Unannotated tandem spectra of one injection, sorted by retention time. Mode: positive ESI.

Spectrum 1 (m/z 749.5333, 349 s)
+++ (over 30%): m/z 749.537
++ (10 to 30%): m/z 542.490 / 729.210
+ (up to 10%): m/z 104.109 / 184.068 / 346.006 / 478.322 / 500.317 / 502.499 / 503.510 / 573.485 / 621.444 / 666.475 / 666.500 / 682.460 / 709.494 / 720.021 / 722.534 / 729.547

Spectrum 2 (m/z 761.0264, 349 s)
+++ (over 30%): m/z 184.073 / 502.508 / 703.580
++ (10 to 30%): m/z 185.079 / 186.078 / 478.328 / 520.509 / 524.312 / 597.493 / 652.421 / 652.451 / 682.455 / 703.561 / 756.535 / 758.600
+ (up to 10%): m/z 350.181 / 444.209 / 462.799 / 756.552

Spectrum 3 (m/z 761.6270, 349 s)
+++ (over 30%): m/z 703.575
++ (10 to 30%): m/z 184.074 / 761.624
+ (up to 10%): m/z 525.309 / 685.566

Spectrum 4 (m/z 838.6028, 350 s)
+++ (over 30%): m/z 780.553
++ (10 to 30%): m/z 184.073 / 838.603
+ (up to 10%): m/z 778.037 / 781.394 / 820.622

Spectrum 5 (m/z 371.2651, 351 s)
+++ (over 30%): m/z 371.265
++ (10 to 30%): m/z 162.947 / 264.269 / 362.259
+ (up to 10%): m/z 55.064 / 57.079 / 86.098 / 104.108 / 118.925 / 129.054 / 136.924 / 136.934 / 154.945 / 166.063 / 180.960 / 184.075 / 184.094 / 222.018 / 240.029 / 252.149 / 278.167 / 294.212 / 356.264

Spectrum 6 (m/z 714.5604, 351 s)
+++ (over 30%): m/z 184.074 / 573.488 / 703.574
++ (10 to 30%): m/z 542.491 / 666.485
+ (up to 10%): m/z 237.224 / 502.490 / 685.018 / 685.566 / 704.567 / 706.527 / 707.521 / 707.549

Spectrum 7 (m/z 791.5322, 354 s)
+++ (over 30%): m/z 782.569 / 783.569
++ (10 to 30%): m/z 184.073
+ (up to 10%): m/z 185.076 / 732.464 / 778.532 / 784.577

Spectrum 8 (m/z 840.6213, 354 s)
+++ (over 30%): m/z 782.570
++ (10 to 30%): m/z 184.074 / 840.620

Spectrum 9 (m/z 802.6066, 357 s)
+++ (over 30%): m/z 744.551
++ (10 to 30%): m/z 184.073 / 219.174 / 220.178 / 619.469
+ (up to 10%): m/z 743.459 / 772.525 / 781.559 / 785.534 / 798.560 / 799.987

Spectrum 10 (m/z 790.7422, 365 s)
+++ (over 30%): m/z 184.073 / 369.352 / 404.388 / 732.551
++ (10 to 30%): m/z 649.525
+ (up to 10%): m/z 161.135 / 243.210 / 386.382 / 752.566 / 756.540 / 788.022 / 790.740

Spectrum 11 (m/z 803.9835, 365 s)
+++ (over 30%): m/z 184.074 / 413.266 / 782.569 / 783.575
++ (10 to 30%): m/z 784.580
+ (up to 10%): m/z 86.102 / 124.999 / 185.075 / 219.174 / 220.193 / 221.177 / 369.346 / 369.364 / 603.556 / 783.519 / 784.548 / 784.614 / 786.560

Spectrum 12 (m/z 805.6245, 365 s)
+++ (over 30%): m/z 184.073 / 805.618
++ (10 to 30%): m/z 622.487 / 746.477
+ (up to 10%): m/z 86.097 / 146.980 / 414.260 / 550.334 / 600.516 / 621.488 / 645.483 / 745.478 / 746.533 / 770.483 / 781.567 / 782.571 / 787.620 / 802.936

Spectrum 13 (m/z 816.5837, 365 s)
+++ (over 30%): m/z 184.074 / 806.571 / 807.574 / 808.577 / 809.579 / 816.584
++ (10 to 30%): m/z 758.572
+ (up to 10%): m/z 185.077 / 186.085 / 627.523 / 633.488 / 757.474 / 757.520 / 804.531 / 807.716 / 809.020 / 810.587

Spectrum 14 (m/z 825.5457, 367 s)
+++ (over 30%): m/z 825.551
++ (10 to 30%): m/z 184.071 / 550.334 / 767.578 / 783.591
+ (up to 10%): m/z 86.096 / 185.081 / 463.324 / 478.329 / 542.307 / 599.505 / 623.509 / 697.429 / 718.913 / 765.588 / 766.499 / 766.556 / 772.605 / 782.562 / 784.577 / 804.551 / 806.570 / 807.621 / 808.588

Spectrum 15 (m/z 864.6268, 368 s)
+++ (over 30%): m/z 806.566
++ (10 to 30%): m/z 184.072 / 864.630
+ (up to 10%): m/z 522.526 / 526.327 / 540.531 / 599.496 / 608.323 / 669.425 / 782.542 / 782.569 / 804.538 / 806.450 / 846.619 / 846.647

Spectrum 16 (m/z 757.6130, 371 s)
+++ (over 30%): m/z 184.072 / 757.614
+ (up to 10%): m/z 125.000 / 166.059 / 185.063 / 185.077 / 186.081 / 496.357 / 502.332 / 502.342 / 575.501

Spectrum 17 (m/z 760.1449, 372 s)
+++ (over 30%): m/z 184.074
++ (10 to 30%): m/z 185.077
+ (up to 10%): m/z 86.098 / 125.000 / 496.341 / 497.342 / 757.130 / 758.573

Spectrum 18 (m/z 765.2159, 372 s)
+++ (over 30%): m/z 623.503 / 624.510
+ (up to 10%): m/z 184.064 / 184.074 / 282.265 / 313.275 / 581.506 / 625.809 / 758.597

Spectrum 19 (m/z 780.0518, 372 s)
+++ (over 30%): m/z 184.074 / 758.569 / 759.572
++ (10 to 30%): m/z 760.575
+ (up to 10%): m/z 124.999 / 185.076 / 497.342 / 721.471 / 761.574 / 780.049

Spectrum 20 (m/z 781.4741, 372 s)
+++ (over 30%): m/z 184.073 / 598.486 / 722.481 / 758.570 / 759.572 / 760.575 / 761.582
++ (10 to 30%): m/z 185.075 / 576.508 / 597.487 / 721.478 / 762.588
+ (up to 10%): m/z 146.981 / 186.077 / 187.079 / 502.324 / 502.341 / 621.484 / 640.531 / 721.435 / 745.478

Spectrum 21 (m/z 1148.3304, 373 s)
+++ (over 30%): m/z 758.569 / 780.555 / 1148.343
++ (10 to 30%): m/z 721.482
+ (up to 10%): m/z 184.073 / 502.330 / 575.510 / 597.495 / 746.565 / 759.572 / 760.588 / 773.595 / 781.563 / 782.583 / 1008.266

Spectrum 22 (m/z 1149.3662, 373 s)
+++ (over 30%): m/z 758.573 / 782.570
++ (10 to 30%): m/z 780.555
+ (up to 10%): m/z 184.074 / 721.473 / 759.577 / 760.582 / 781.556

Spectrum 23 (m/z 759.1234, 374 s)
+++ (over 30%): m/z 184.073
++ (10 to 30%): m/z 125.000
+ (up to 10%): m/z 86.098 / 166.063 / 184.962 / 185.075 / 478.328 / 496.339 / 502.328 / 575.502 / 756.131 / 757.132 / 757.597

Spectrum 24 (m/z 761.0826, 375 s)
+++ (over 30%): m/z 184.074 / 185.076
++ (10 to 30%): m/z 186.078
+ (up to 10%): m/z 86.098 / 125.000 / 758.134

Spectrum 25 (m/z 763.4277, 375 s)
+++ (over 30%): m/z 184.073 / 185.074 / 186.078
++ (10 to 30%): m/z 187.079 / 623.480 / 759.567 / 760.557 / 760.582 / 760.610
+ (up to 10%): m/z 87.102 / 125.002 / 188.083 / 575.495 / 576.498 / 583.504 / 623.511 / 746.150 / 747.569 / 748.561 / 749.584 / 758.554 / 758.591 / 761.568

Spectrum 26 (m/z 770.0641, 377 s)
+++ (over 30%): m/z 184.073 / 758.566 / 759.570
++ (10 to 30%): m/z 597.486 / 721.478 / 722.479 / 770.059
+ (up to 10%): m/z 146.980 / 185.076 / 478.330 / 502.325 / 575.498 / 575.527 / 576.511 / 598.484 / 600.504 / 623.504 / 628.513 / 710.490 / 751.539 / 760.566 / 761.574 / 763.561 / 764.526

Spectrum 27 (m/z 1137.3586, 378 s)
+++ (over 30%): m/z 758.569
++ (10 to 30%): m/z 184.073 / 785.599 / 808.587
+ (up to 10%): m/z 124.998 / 522.347 / 526.329 / 623.485 / 624.947 / 625.502 / 705.581 / 731.588 / 731.617 / 732.595 / 746.576 / 749.488 / 759.573 / 769.553 / 772.554 / 784.556 / 784.599 / 784.663 / 785.576 / 786.601 / 808.561 / 810.585 / 830.573

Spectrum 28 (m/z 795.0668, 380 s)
+++ (over 30%): m/z 184.073 / 784.586 / 785.589 / 786.590 / 787.595
++ (10 to 30%): m/z 788.599
+ (up to 10%): m/z 125.001 / 185.077 / 186.078 / 598.480 / 625.524 / 647.505 / 722.481 / 758.570 / 759.580 / 780.554 / 781.559 / 782.556 / 782.585 / 783.566 / 795.063

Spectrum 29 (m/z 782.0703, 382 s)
+++ (over 30%): m/z 184.072
++ (10 to 30%): m/z 598.491 / 760.551 / 761.584
+ (up to 10%): m/z 124.997 / 125.004 / 146.981 / 185.073 / 313.267 / 479.350 / 502.335 / 504.338 / 599.507 / 600.501 / 601.525 / 722.477 / 757.166 / 758.576 / 759.561 / 759.607 / 760.578 / 760.593 / 762.576 / 780.552

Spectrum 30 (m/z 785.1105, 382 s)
+++ (over 30%): m/z 184.073
+ (up to 10%): m/z 86.098 / 125.000 / 166.062 / 184.961 / 185.075 / 496.338 / 601.516 / 782.065

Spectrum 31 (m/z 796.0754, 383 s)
+++ (over 30%): m/z 184.073 / 784.578 / 785.584
++ (10 to 30%): m/z 623.501 / 747.491
+ (up to 10%): m/z 146.981 / 185.077 / 502.334 / 528.339 / 601.519 / 602.519 / 624.503 / 748.492 / 748.535 / 786.598 / 787.578 / 787.618 / 788.594 / 789.594 / 790.576 / 796.076

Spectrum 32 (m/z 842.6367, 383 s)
+++ (over 30%): m/z 784.584
++ (10 to 30%): m/z 184.073 / 842.635

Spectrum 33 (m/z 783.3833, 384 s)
+++ (over 30%): m/z 184.073
+ (up to 10%): m/z 124.999 / 185.076 / 599.504 / 601.520 / 624.505 / 721.480 / 758.578 / 759.568 / 780.554 / 781.041 / 781.549 / 781.585

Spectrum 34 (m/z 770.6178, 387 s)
+++ (over 30%): m/z 581.542
++ (10 to 30%): m/z 579.533 / 580.538
+ (up to 10%): m/z 184.073 / 753.556

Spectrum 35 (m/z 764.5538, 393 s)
+++ (over 30%): m/z 579.533 / 764.552
++ (10 to 30%): m/z 705.480
+ (up to 10%): m/z 184.072 / 185.075 / 253.253 / 327.288 / 340.282 / 581.488 / 623.501 / 734.564 / 742.574 / 743.576 / 756.550

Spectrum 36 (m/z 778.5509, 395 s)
+++ (over 30%): m/z 637.517 / 760.582 / 761.589 / 778.558
++ (10 to 30%): m/z 184.073 / 579.532 / 762.586
+ (up to 10%): m/z 125.004 / 185.077 / 327.293 / 385.263 / 478.327 / 496.344 / 504.343 / 505.357 / 526.355 / 577.512 / 577.531 / 609.534 / 718.565 / 766.571 / 766.605 / 769.590 / 770.590 / 772.586 / 773.588 / 774.578 / 776.064

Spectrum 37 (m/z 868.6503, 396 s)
+++ (over 30%): m/z 810.599
++ (10 to 30%): m/z 184.073 / 868.649
+ (up to 10%): m/z 808.006

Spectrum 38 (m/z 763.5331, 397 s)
+++ (over 30%): m/z 184.074 / 185.077 / 186.078
+ (up to 10%): m/z 125.000 / 187.081 / 761.144

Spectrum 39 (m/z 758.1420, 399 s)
+++ (over 30%): m/z 184.073
+ (up to 10%): m/z 86.098 / 125.000 / 739.608 / 755.190

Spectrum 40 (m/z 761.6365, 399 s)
+++ (over 30%): m/z 184.073 / 185.076
++ (10 to 30%): m/z 759.143
+ (up to 10%): m/z 86.098 / 125.000 / 184.850 / 184.963 / 479.332 / 496.341 / 497.342 / 505.349 / 578.522

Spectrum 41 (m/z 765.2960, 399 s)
+++ (over 30%): m/z 184.073 / 185.075 / 579.537 / 580.537 / 761.590
++ (10 to 30%): m/z 186.078 / 761.628 / 762.613
+ (up to 10%): m/z 86.098 / 87.101 / 124.999 / 127.003 / 187.073 / 187.086 / 253.250 / 478.327 / 479.326 / 496.317 / 504.374 / 505.346 / 578.523 / 752.566 / 760.565 / 762.579

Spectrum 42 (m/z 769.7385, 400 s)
+++ (over 30%): m/z 184.073 / 760.584 / 761.587
+ (up to 10%): m/z 185.076 / 628.536

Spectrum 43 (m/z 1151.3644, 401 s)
+++ (over 30%): m/z 760.582 / 782.566 / 1151.356
++ (10 to 30%): m/z 761.583
+ (up to 10%): m/z 184.072 / 599.495 / 723.485 / 745.577 / 745.594 / 748.583 / 757.615 / 758.635 / 759.625 / 762.582 / 762.598 / 770.570 / 779.610 / 780.572 / 780.623 / 781.568 / 781.601 / 782.634 / 782.791 / 783.565 / 820.595

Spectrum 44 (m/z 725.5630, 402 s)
+++ (over 30%): m/z 361.273 / 362.277 / 364.260 / 365.264 / 584.511
++ (10 to 30%): m/z 485.287
+ (up to 10%): m/z 171.117 / 203.178 / 204.182 / 266.284 / 267.288 / 269.225 / 270.229 / 279.269 / 280.272 / 438.299 / 439.305 / 484.279 / 583.502 / 707.521 / 723.200

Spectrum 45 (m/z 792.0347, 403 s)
+++ (over 30%): m/z 184.072
++ (10 to 30%): m/z 185.073 / 186.078 / 606.547 / 651.531 / 732.509 / 733.628 / 761.576 / 780.593 / 786.597 / 792.034
+ (up to 10%): m/z 188.075 / 504.352 / 593.566 / 608.515 / 629.583 / 650.550 / 730.580 / 732.552 / 733.578 / 733.607 / 760.585 / 768.602 / 770.606 / 774.578 / 780.565 / 788.592 / 788.609

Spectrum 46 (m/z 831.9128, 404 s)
+++ (over 30%): m/z 184.073 / 810.598 / 811.602
+ (up to 10%): m/z 185.078 / 772.553 / 773.594 / 786.576 / 786.612 / 787.625

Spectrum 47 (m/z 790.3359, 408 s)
+++ (over 30%): m/z 184.073 / 185.076
++ (10 to 30%): m/z 186.078 / 786.599 / 787.606
+ (up to 10%): m/z 86.098 / 125.000 / 187.079 / 603.530 / 774.589 / 775.605 / 776.626 / 788.622

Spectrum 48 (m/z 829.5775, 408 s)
+++ (over 30%): m/z 829.573
++ (10 to 30%): m/z 184.073 / 506.368 / 526.330
+ (up to 10%): m/z 185.078 / 219.176 / 341.316 / 343.190 / 502.337 / 506.288 / 627.533 / 668.323 / 786.585 / 786.625 / 787.042 / 789.508 / 811.686 / 812.587 / 813.606 / 826.901

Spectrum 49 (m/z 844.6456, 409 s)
+++ (over 30%): m/z 786.598
++ (10 to 30%): m/z 184.073 / 844.635

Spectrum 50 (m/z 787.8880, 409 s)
+++ (over 30%): m/z 184.073 / 185.075 / 785.073
++ (10 to 30%): m/z 125.000
+ (up to 10%): m/z 86.098 / 184.850 / 184.864 / 184.962 / 503.331 / 507.361 / 524.366 / 525.372 / 604.533 / 786.232

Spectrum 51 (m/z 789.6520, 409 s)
+++ (over 30%): m/z 184.073 / 185.076 / 186.078
+ (up to 10%): m/z 125.000 / 187.080 / 787.074 / 787.597

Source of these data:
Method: positive mode
Run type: pooled QC
Study: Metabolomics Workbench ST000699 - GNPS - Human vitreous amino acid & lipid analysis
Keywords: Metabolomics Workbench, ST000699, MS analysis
